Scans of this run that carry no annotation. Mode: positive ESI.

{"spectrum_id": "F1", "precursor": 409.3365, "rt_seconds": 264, "mass_to_charge": [141.0842,161.0964,183.1186,197.1329,217.0941,218.0538,232.1271,239.2164,249.1183,251.0219,251.1323,253.0878,280.1632,297.2303,304.1921,331.1850,332.1868,333.2043,335.2116,342.1735,349.1577,373.1693,374.1808,392.2210,393.2383,407.1075,407.2013,407.2711], "height": [31,29,29,30,30,32,31,29,28,29,28,28,42,33,28,60,36,51,30,28,37,28,31,32,56,28,46,100]}

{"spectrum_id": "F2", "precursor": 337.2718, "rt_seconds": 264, "mass_to_charge": [104.9483,105.0679,109.0667,111.0791,117.0693,119.0518,131.0875,133.0966,141.0735,153.1263,155.9659,156.0379,179.1491,183.1240,185.1002,189.1064,197.9747,263.0827,269.2274,277.2158,283.2066,291.2278,293.2083,301.2182,302.2207,309.1750,319.2271,335.2181], "height": [8,10,15,7,8,8,8,7,7,8,7,7,7,7,7,9,7,8,7,8,13,7,7,14,12,11,16,100]}

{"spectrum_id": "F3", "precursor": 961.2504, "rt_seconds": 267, "mass_to_charge": [342.1240,343.1280,378.1010,380.0981,452.0935,453.0973,454.0916,455.0945,456.0876,488.0710,489.0726,490.0681,491.0703,492.0652,493.0674,494.0625,495.0644], "height": [6,3,3,2,13,6,28,10,9,22,10,100,27,68,16,12,2]}

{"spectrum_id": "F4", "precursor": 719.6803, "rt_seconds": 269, "mass_to_charge": [164.1087,211.1004,289.1761,320.1416,321.1424,339.1192,358.0919,394.0640,394.0975,412.0814,413.0841,468.5700,485.0608,485.5606,486.0600,486.5616,487.0586,487.5599,488.0572,488.5598,489.0559,490.0620,504.0315,506.0306,508.0269,522.0464,524.0434,526.0488], "height": [24,7,40,85,20,11,7,7,12,10,11,10,62,25,100,46,88,30,39,36,20,10,23,14,14,18,22,11]}

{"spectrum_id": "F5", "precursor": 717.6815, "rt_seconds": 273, "mass_to_charge": [129.0484,164.1059,221.0747,235.1442,320.1414,321.1454,339.1164,394.0643,394.0963,396.0674,412.0815,414.0762,451.0774,468.0720,485.0606,485.5655,486.0599,486.5584,487.0589,487.5603,488.0556,488.5585,489.0588,504.0335,506.0327,522.0450,524.0446,526.0427], "height": [9,13,6,5,51,13,5,8,6,4,15,5,5,7,38,17,100,45,65,29,27,11,8,16,12,15,12,7]}

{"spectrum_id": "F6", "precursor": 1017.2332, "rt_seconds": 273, "mass_to_charge": [356.0575,394.0659,396.0651,404.0970,412.0730,413.0763,440.0729,441.0774,442.0660,450.0976,452.0811,468.0936,488.0696,490.0686,506.0263,514.0640,515.0632,516.0616,518.0569,522.0426,524.0470,550.0394,551.0438,552.0374,553.0391,554.0319,555.0395,1015.1226], "height": [9,14,12,24,21,10,15,11,10,11,10,9,45,31,10,44,9,23,9,10,13,100,45,84,44,60,10,12]}

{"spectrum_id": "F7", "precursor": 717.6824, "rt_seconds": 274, "mass_to_charge": [164.1069,165.1101,221.0719,320.1427,321.1415,394.0661,394.1006,412.0776,468.0663,485.0613,485.5614,486.0602,486.5601,487.0583,487.5608,488.0585,488.5590,489.0605,490.0600,504.0342,506.0277,508.0414,522.0430,523.0480,524.0424,525.0585,526.0463,600.6136], "height": [41,11,12,100,14,15,8,13,11,69,28,90,78,73,27,46,24,23,7,25,13,8,19,12,20,8,7,8]}

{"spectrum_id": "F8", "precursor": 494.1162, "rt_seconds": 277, "mass_to_charge": [129.0458,164.1057,234.0772,326.2568,342.1243,343.1282,378.1010,379.1018,380.0913,381.1037,453.0895,454.0890,455.0916,456.0865,471.3045,479.3144,491.0698,492.0649], "height": [5,3,2,2,5,4,2,2,3,2,2,13,11,8,3,3,34,100]}

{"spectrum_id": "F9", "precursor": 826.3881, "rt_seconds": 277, "mass_to_charge": [342.1239,343.1268,359.2173,360.2184,378.0988,379.1050,380.0985,452.0932,453.0963,454.0888,455.0932,456.0843,488.0692,489.0712,490.0659,491.0698,492.0620,493.0652,494.0581], "height": [13,4,6,2,7,3,3,26,6,19,4,5,70,17,100,22,29,9,2]}

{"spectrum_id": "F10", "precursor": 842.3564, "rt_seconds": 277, "mass_to_charge": [215.0379,217.0529,226.0797,235.0614,251.0639,253.0723,271.1175,357.1779,359.2289,375.1763,381.2009,388.1725,393.1912,452.0927,466.0871,488.0687,490.0681,491.0777,506.0385,506.2623,506.3153,507.0539,507.2783,508.0413,664.1718,666.1600,700.1481,840.2617], "height": [16,12,11,23,14,15,11,17,12,22,17,10,25,29,18,100,34,12,20,16,10,11,12,12,10,18,13,39]}

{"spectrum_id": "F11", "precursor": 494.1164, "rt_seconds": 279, "mass_to_charge": [129.0459,137.1138,139.0356,149.0009,164.1036,165.1061,278.2240,323.1344,342.1220,343.1242,344.1216,349.2682,379.1074,380.0944,381.1503,383.1747,413.2788,453.0985,454.0901,455.0922,455.3140,456.0875,457.0915,473.3216,474.3253,490.0682,491.0692,492.0644], "height": [4,4,2,2,4,4,2,2,14,6,4,2,3,3,2,2,2,5,13,9,8,14,5,5,2,3,34,100]}

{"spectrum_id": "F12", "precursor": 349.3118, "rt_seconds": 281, "mass_to_charge": [55.0801,107.0870,127.0765,133.1013,135.0798,145.0968,157.0962,163.1455,171.1040,177.0525,209.1330,218.1686,234.2273,243.1719,255.1910,260.1896,275.2682,292.0010,303.2679,303.3774,304.2751,330.6964,331.2632,332.2669,332.3557,333.2623,347.1402,347.2189], "height": [3,2,3,3,8,4,3,3,3,3,2,3,3,4,3,3,3,3,15,3,3,3,100,23,3,3,4,3]}

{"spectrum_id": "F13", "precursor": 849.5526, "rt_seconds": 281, "mass_to_charge": [96.9631,209.0524,254.0734,269.0807,275.2187,321.1311,342.1226,343.1204,359.2224,378.0979,381.1965,383.2161,452.0899,454.0927,455.1084,488.0689,489.0721,490.0667,491.0694,492.0659,513.3004,533.2663,567.2357,679.3207,723.1794,802.3552,803.3856,825.7893], "height": [10,11,10,12,10,10,35,13,17,12,30,15,18,22,11,100,23,66,17,27,10,11,14,10,10,10,13,11]}

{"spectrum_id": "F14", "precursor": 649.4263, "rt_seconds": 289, "mass_to_charge": [155.0011,166.0949,178.0762,194.0446,221.1443,223.0986,235.1415,242.1278,253.1581,265.1367,271.0594,273.1205,312.1572,342.1964,344.6632,351.2586,360.1888,385.2743,394.0643,397.2146,431.2358,441.0922,466.1991,466.2630,485.2498,521.0380,568.3840,606.3069], "height": [48,41,59,46,48,40,42,52,45,41,42,43,57,48,56,45,100,41,71,48,46,41,48,62,42,40,42,53]}

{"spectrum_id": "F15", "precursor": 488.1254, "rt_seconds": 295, "mass_to_charge": [164.1055,185.0054,192.0316,254.0922,320.1448,321.1428,322.1549,333.1685,342.1237,343.1328,351.9180,358.0886,375.0280,378.0999,380.0981,424.1747,425.1781,433.1527,452.0927,453.0949,453.2735,454.0899,455.0924,455.2582,456.0846,458.1971,486.3316,486.5540], "height": [22,3,6,7,8,4,4,12,38,7,3,4,3,15,8,4,4,4,100,23,5,61,14,4,7,4,4,4]}

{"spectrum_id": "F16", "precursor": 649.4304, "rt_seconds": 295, "mass_to_charge": [129.0488,178.0833,206.1052,235.1426,236.1443,242.1179,250.1664,274.1236,275.1379,276.1401,312.1563,313.1591,325.1857,344.1933,357.1532,358.1747,359.2192,360.1899,361.1903,381.2146,382.2136,387.1810,397.2098,429.2143,466.2675,467.2697,485.2363,494.2610], "height": [8,13,9,13,8,10,8,7,7,8,51,16,8,9,9,27,8,100,37,8,8,10,25,8,56,17,8,8]}

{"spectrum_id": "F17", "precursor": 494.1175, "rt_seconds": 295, "mass_to_charge": [129.0478,134.1039,143.0811,157.0760,164.1096,173.1306,215.0608,235.1368,244.1438,279.0540,317.1356,338.0307,340.9268,342.1260,342.1587,343.1290,369.1328,370.1619,406.1941,454.0899,455.0929,456.0857,457.0883,489.3948,490.0623,491.0685,491.3285,492.0640], "height": [3,3,3,4,5,3,3,3,3,3,3,3,3,9,4,7,3,3,4,22,10,16,7,3,4,19,4,100]}

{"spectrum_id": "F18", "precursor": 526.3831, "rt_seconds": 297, "mass_to_charge": [121.0684,129.0485,165.1163,180.0860,186.0841,204.0992,223.1337,239.1764,256.1165,264.1306,271.1095,272.0555,277.1230,334.1242,342.1772,344.1873,365.3010,378.2136,382.0630,384.0636,390.2371,451.0758,477.1565,477.7173,492.0395,493.0285,494.3902,523.8244], "height": [39,37,39,38,36,37,48,36,42,57,36,40,48,45,39,100,48,42,61,50,60,38,44,40,47,45,40,45]}

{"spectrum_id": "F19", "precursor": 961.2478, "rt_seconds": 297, "mass_to_charge": [342.1234,343.1261,378.1003,380.1007,452.0938,453.0955,454.0912,455.0934,456.0881,457.0919,488.0688,489.0742,490.0673,491.0693,492.0649,493.0671,494.0628,495.0669], "height": [12,3,6,3,12,7,27,9,12,2,28,14,100,34,80,20,15,2]}

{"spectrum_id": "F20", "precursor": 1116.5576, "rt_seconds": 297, "mass_to_charge": [649.3565,650.3597,651.3607], "height": [100,49,12]}

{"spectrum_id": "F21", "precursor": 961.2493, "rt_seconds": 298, "mass_to_charge": [342.1237,343.1277,378.0986,380.1006,452.0931,453.0928,454.0898,455.0888,456.0899,457.0876,488.0686,489.0722,490.0669,491.0688,492.0641,493.0671,494.0616,495.0634], "height": [7,4,6,4,12,4,17,8,10,3,24,12,100,26,58,14,10,4]}

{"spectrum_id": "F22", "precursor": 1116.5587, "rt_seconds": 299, "mass_to_charge": [649.3563,650.3585,651.3608,652.3688], "height": [100,48,12,3]}

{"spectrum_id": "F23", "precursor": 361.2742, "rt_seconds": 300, "mass_to_charge": [54.9619,66.0636,78.0784,143.0074,161.1267,177.1254,219.1216,225.1623,226.9512,238.0607,259.0737,267.0835,268.2065,269.2470,273.1626,281.1921,284.8373,290.0423,296.8762,301.0009,310.0676,315.1954,321.1344,322.0907,329.9620,341.2096,356.2799,359.2189], "height": [5,5,5,5,5,6,5,5,6,5,6,5,7,6,6,6,5,5,5,5,6,5,6,5,5,5,5,100]}

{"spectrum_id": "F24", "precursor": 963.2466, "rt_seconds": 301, "mass_to_charge": [205.0782,320.1449,328.9725,342.1240,343.1304,378.1075,379.1017,380.0923,416.1194,452.0924,453.0936,454.0885,455.0917,456.0889,457.0904,458.0895,488.0697,489.0702,490.0663,491.0687,492.0640,492.9049,493.0658,494.0608,495.0627,496.0648,504.0523,590.7704], "height": [3,3,3,16,4,4,6,4,3,7,6,22,6,8,6,4,15,7,72,30,100,3,34,28,12,3,3,3]}

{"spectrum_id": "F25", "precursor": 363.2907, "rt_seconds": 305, "mass_to_charge": [130.0519,131.0818,142.0784,149.0938,160.0851,160.1330,161.1341,171.1141,181.1260,193.1332,211.0649,227.1669,241.0809,249.0741,263.1276,286.8891,289.1684,290.8660,301.2147,306.1243,315.1966,317.1672,319.2222,321.2090,347.0413,361.0917,361.1807,361.2355], "height": [7,7,8,6,7,8,7,6,7,8,6,6,6,7,7,8,6,8,6,7,6,6,6,6,6,6,6,100]}

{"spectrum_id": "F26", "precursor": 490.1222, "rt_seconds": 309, "mass_to_charge": [107.0481,117.0715,136.1115,151.0773,160.0350,164.1053,165.1152,173.0929,260.0726,329.0556,337.3180,342.1221,352.2169,378.1000,380.0949,381.1040,383.1508,416.1191,426.3115,438.1877,443.1931,452.0917,453.0880,454.0922,455.0948,456.0979,473.1016,488.0691], "height": [2,2,4,3,2,8,5,3,2,2,3,24,3,6,3,4,3,3,2,2,4,16,9,21,5,3,2,100]}

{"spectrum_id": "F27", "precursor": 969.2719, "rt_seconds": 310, "mass_to_charge": [218.9568,342.1203,356.1411,380.4343,392.1185,418.1550,452.0930,454.0894,456.0965,457.1775,466.1056,468.1065,488.0695,489.0685,490.0684,491.0735,492.0660,502.0846,503.0788,503.1604,504.0837,505.0835,506.0373,506.0860,506.2661,507.0859,692.6769,905.0513], "height": [9,19,12,9,13,9,24,16,11,9,18,14,87,20,100,19,46,70,15,9,78,24,12,28,10,11,9,9]}

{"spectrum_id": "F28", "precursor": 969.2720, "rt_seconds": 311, "mass_to_charge": [173.1347,355.1691,356.1377,378.1027,392.1217,431.7183,452.0940,453.0913,454.0988,466.1076,467.1007,468.1011,469.1239,471.1170,488.0715,489.0729,490.0700,491.0695,492.0605,502.0821,502.1920,503.0889,504.0796,505.0813,506.0465,506.0761,506.2614,732.8798], "height": [7,7,9,10,8,7,12,16,10,43,11,22,8,7,62,17,64,17,25,100,8,21,67,19,10,22,7,7]}

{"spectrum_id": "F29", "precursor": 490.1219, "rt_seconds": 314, "mass_to_charge": [250.0958,271.0914,286.6904,342.1225,344.1220,378.1032,380.1014,442.2000,452.0953,453.0918,454.0911,455.0923,456.0821,487.2683,488.0699,488.3081], "height": [2,2,2,13,3,3,3,2,26,5,13,3,3,3,100,2]}

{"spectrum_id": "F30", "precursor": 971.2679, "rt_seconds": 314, "mass_to_charge": [342.1257,356.1380,378.1019,380.0969,392.1155,394.1129,452.0939,453.0937,454.0883,466.1066,467.1133,468.1060,469.1038,470.1019,488.0684,489.0709,490.0673,491.0703,492.0644,493.0646,494.0677,502.0832,503.0887,504.0826,505.0844,506.0791,507.0780,508.0734], "height": [13,20,6,8,8,6,15,5,23,21,7,14,6,4,69,23,100,18,32,12,8,77,25,97,36,47,12,7]}

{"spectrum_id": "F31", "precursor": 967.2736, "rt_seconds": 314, "mass_to_charge": [342.1225,356.1403,378.1004,379.1010,380.1011,392.1165,418.1155,452.0951,453.0914,454.0943,455.0881,466.1050,467.1134,468.1032,488.0684,489.0725,490.0660,491.0706,492.0651,492.1340,494.0596,502.0830,503.0902,504.0821,504.1799,505.0845,506.0789,507.0823], "height": [9,15,4,3,4,8,3,23,5,8,4,26,5,10,100,26,68,15,14,3,6,100,24,64,3,12,25,5]}

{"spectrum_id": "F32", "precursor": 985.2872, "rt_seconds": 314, "mass_to_charge": [157.0561,288.1713,353.3040,356.1385,357.1398,358.1525,392.1152,438.2992,466.1074,467.1110,468.1070,469.1086,470.1080,487.8246,488.0658,502.0851,502.9654,503.0872,504.0829,504.1515,505.0850,506.0795,507.0805,508.0812,509.0749,533.3437,938.2903,947.9570], "height": [3,3,2,9,5,2,7,3,11,4,14,6,3,3,3,52,3,19,100,3,25,22,12,5,3,3,3,3]}

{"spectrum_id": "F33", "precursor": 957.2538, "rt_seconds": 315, "mass_to_charge": [342.1237,343.1264,347.1530,378.1017,379.1028,380.1011,452.0934,453.0937,454.0893,455.0898,456.0891,488.0705,489.0719,490.0677,491.0726,492.0618,493.0675,494.0627,955.1336], "height": [4,5,2,4,3,3,12,3,12,3,4,72,20,100,18,29,10,3,2]}

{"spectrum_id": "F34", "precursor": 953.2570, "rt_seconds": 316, "mass_to_charge": [221.0729,315.1935,320.1377,329.1206,342.1240,343.1259,378.1015,379.1170,410.1700,416.1127,424.0754,452.0951,453.1031,454.0917,454.3146,482.1724,488.0701,489.0724,490.0677,491.0731,492.0631,494.0684,504.0836,507.2588,618.7918,674.4027,809.3757,942.4280], "height": [4,4,4,5,13,6,4,5,3,3,3,21,8,14,3,4,100,33,84,25,19,7,7,4,4,3,3,4]}

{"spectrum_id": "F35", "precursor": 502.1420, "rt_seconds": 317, "mass_to_charge": [110.0597,129.0107,129.0452,158.9624,178.1224,180.1292,195.1077,219.0525,290.2295,310.1198,312.1284,326.0782,350.7964,350.8784,356.1403,357.1439,374.2373,376.9697,392.1206,393.1124,455.1302,466.1115,467.1099,468.1049,483.1308,487.3164,499.3103,500.0751], "height": [13,11,18,12,44,12,12,15,13,20,20,12,13,11,70,20,14,12,32,12,14,100,20,75,11,14,11,12]}

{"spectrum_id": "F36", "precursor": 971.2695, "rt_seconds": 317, "mass_to_charge": [342.1229,356.1429,378.1031,379.1108,392.1179,452.0935,453.0937,454.0927,455.0832,456.0880,466.1119,467.1151,468.1042,469.1053,488.0700,489.0745,490.0678,491.0731,492.0667,493.0685,494.0614,502.0857,503.0927,504.0834,505.0864,506.0819,507.0825,508.0793], "height": [11,9,5,4,9,18,10,14,4,6,13,4,15,3,71,35,94,33,32,11,5,100,29,95,35,44,16,9]}

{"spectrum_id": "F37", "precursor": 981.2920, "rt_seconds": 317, "mass_to_charge": [356.1403,392.1169,394.1178,466.1101,467.1154,468.1063,469.1103,502.0874,503.0894,504.0848,505.0876,506.0811,507.0825], "height": [11,6,2,20,4,9,3,100,23,92,24,24,3]}

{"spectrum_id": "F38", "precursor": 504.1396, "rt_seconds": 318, "mass_to_charge": [178.1229,356.1404,392.1184,466.1076,467.1145,468.1057,469.1137,470.1063,502.0872], "height": [4,10,6,14,5,11,3,2,100]}

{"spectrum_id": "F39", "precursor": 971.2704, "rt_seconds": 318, "mass_to_charge": [251.1675,320.1425,342.1338,356.1418,378.1031,392.1180,452.0950,453.1021,454.0876,455.0934,456.0855,466.1079,467.1189,468.1031,470.1000,488.0705,489.0735,490.0685,491.0717,492.0647,493.0707,494.0625,502.0860,503.0876,504.0844,505.0883,506.0811,507.0860], "height": [4,4,5,8,5,5,10,8,15,6,4,23,9,14,8,61,22,84,17,32,8,5,67,23,100,20,34,11]}

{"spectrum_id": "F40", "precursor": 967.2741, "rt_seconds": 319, "mass_to_charge": [334.1575,342.1250,343.1243,356.1436,371.3619,378.1016,379.1104,392.1186,394.1098,452.0943,454.0911,466.1073,467.1150,468.1062,469.1090,470.1020,488.0694,489.0731,490.0670,491.0711,492.0622,493.0661,502.0864,503.0900,504.0841,505.0876,506.0812,508.0657], "height": [4,12,4,9,3,4,4,5,4,21,21,32,4,19,4,3,100,19,71,21,22,8,97,27,77,20,18,5]}

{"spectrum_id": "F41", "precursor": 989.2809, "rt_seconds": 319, "mass_to_charge": [299.1197,328.1653,339.8228,356.1397,357.1436,358.1371,392.1165,393.1241,394.1118,410.1264,466.1092,467.1091,468.1055,468.1583,468.4227,469.1087,470.1028,471.1049,481.2038,502.0851,503.0877,504.0836,505.0862,505.9027,506.0806,507.0821,508.0793,508.2519], "height": [2,2,2,12,4,3,3,2,4,2,12,8,22,3,2,6,8,3,2,29,18,90,47,4,100,29,14,2]}

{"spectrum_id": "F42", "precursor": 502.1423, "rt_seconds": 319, "mass_to_charge": [108.0448,129.0482,171.1067,174.0157,178.1233,210.0491,219.0605,257.0667,268.0570,268.1156,280.2690,289.2165,306.1738,325.1335,356.1396,357.1469,374.2292,392.1096,394.1117,412.1715,436.1413,466.1090,467.1140,468.1068,469.1101,484.2811,484.9688,500.0714], "height": [10,11,11,10,40,10,11,10,10,10,13,11,10,11,58,21,12,33,12,11,10,100,30,52,13,13,10,10]}

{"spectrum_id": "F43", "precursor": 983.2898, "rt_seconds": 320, "mass_to_charge": [356.1396,357.1419,358.1328,392.1175,393.1198,394.1158,430.1334,466.1109,467.1095,468.1063,469.1091,470.1036,502.0861,503.0885,504.0844,505.0894,506.0813,507.0835,508.0736], "height": [8,2,2,8,3,4,2,19,5,14,3,4,100,34,100,22,26,6,5]}

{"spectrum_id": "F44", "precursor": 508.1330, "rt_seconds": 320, "mass_to_charge": [95.0836,129.0444,133.0624,145.1067,170.7893,178.1158,231.0857,285.1064,290.0833,301.1219,356.1371,357.1459,359.1329,465.2625,467.3034,468.1054,470.0925,479.2631,483.1520,483.7776,489.3137,494.4971,504.8333,505.0826,506.0394,506.0808,506.2345,506.2760], "height": [8,8,8,8,7,11,10,8,8,8,14,13,8,7,8,22,11,9,7,8,7,8,7,35,15,100,10,10]}

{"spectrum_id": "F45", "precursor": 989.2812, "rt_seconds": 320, "mass_to_charge": [129.0286,163.1131,173.0800,311.2674,356.1401,392.1177,394.1147,466.1078,467.1107,468.1102,468.1558,469.1114,470.1013,471.1090,502.0815,503.0859,504.0826,504.1530,505.0873,505.8217,506.0801,507.0818,508.0770,508.2670,509.0871,569.2281,760.8563,952.8782], "height": [6,6,6,7,12,11,7,10,8,34,9,11,22,8,39,19,100,7,40,9,58,25,19,6,9,7,6,6]}

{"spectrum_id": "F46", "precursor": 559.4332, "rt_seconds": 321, "mass_to_charge": [121.1037,135.1269,147.0885,175.1147,204.9817,217.1121,219.1014,227.1495,247.0910,261.1504,278.2243,279.1410,284.1666,307.2402,321.2277,341.2068,346.1866,356.2205,368.1709,403.1483,407.1458,519.2452,523.0060,527.3459,528.3485,551.3602,557.3519,557.4581], "height": [28,25,30,28,27,26,29,29,37,28,30,26,27,25,26,26,32,27,29,29,27,29,27,100,48,28,40,51]}

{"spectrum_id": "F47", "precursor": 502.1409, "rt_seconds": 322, "mass_to_charge": [129.0518,169.0438,179.0811,185.0924,226.9496,235.0651,239.1122,274.1077,277.2196,317.1184,325.2126,356.1373,365.0811,370.2430,374.2245,393.1231,407.6960,430.0899,433.7015,437.2682,457.2121,465.2584,466.1093,467.1048,468.1144,481.5091,499.7556,500.3704], "height": [61,36,35,31,30,32,32,31,36,30,30,93,37,30,55,41,34,34,30,32,31,40,100,30,87,33,36,32]}

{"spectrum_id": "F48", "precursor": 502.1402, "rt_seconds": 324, "mass_to_charge": [108.0428,129.0455,146.1079,178.1210,191.0928,200.0605,203.9176,251.1231,254.3083,291.1824,310.0559,342.1188,356.1375,357.1400,362.9362,375.2328,376.1275,390.1712,392.1102,394.1098,395.1152,420.2616,424.3750,465.3055,466.1058,468.1059,470.0921,470.3536], "height": [37,32,33,37,38,37,31,32,31,31,32,34,60,36,32,34,31,32,33,36,32,34,31,33,100,48,34,32]}

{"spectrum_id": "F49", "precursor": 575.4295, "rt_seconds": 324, "mass_to_charge": [148.0689,171.0780,234.1086,239.1029,247.1754,281.1024,291.1327,316.9306,321.1348,341.2237,357.1773,358.1887,360.1982,371.1935,372.2006,373.2076,374.2120,389.2052,390.2039,403.2220,403.2926,404.2218,405.2233,421.2258,436.8105,457.0418,557.3588,557.4456], "height": [8,8,11,7,7,7,13,7,7,8,17,10,17,29,12,37,8,100,28,73,8,24,8,9,8,7,13,8]}

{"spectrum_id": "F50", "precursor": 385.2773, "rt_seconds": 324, "mass_to_charge": [117.0694,170.1217,179.9875,181.1961,191.0791,195.0963,217.1061,227.0235,231.0797,251.1294,255.0736,265.0133,274.1603,284.1429,319.2336,319.8774,323.1597,325.1371,330.1902,341.2251,342.2095,348.1959,349.2139,363.0575,364.8567,370.1548,383.2180,383.2885], "height": [63,70,69,67,66,61,66,77,75,70,87,72,87,89,73,72,70,77,67,64,78,64,83,91,84,61,100,73]}

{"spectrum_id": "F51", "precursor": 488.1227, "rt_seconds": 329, "mass_to_charge": [81.8846,107.0853,126.0983,129.0456,135.0506,162.0401,165.0247,207.1439,222.9413,252.0732,277.1335,291.1893,307.1286,342.1214,363.7177,372.1560,382.8332,385.2116,386.9318,395.7327,442.1846,447.2436,452.0927,454.0926,466.2333,467.7593,469.2507,485.3017], "height": [32,42,33,54,30,31,33,33,32,33,35,37,45,58,43,32,34,31,31,36,32,30,100,75,31,35,30,42]}

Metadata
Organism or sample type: Cyanobacteria
Instrument: maXis
Preparation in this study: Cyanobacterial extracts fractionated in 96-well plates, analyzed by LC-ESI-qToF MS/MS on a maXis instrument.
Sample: method: LC-ESI-qToF MS/MS, maXis
Title: Cyanobacteria
Repository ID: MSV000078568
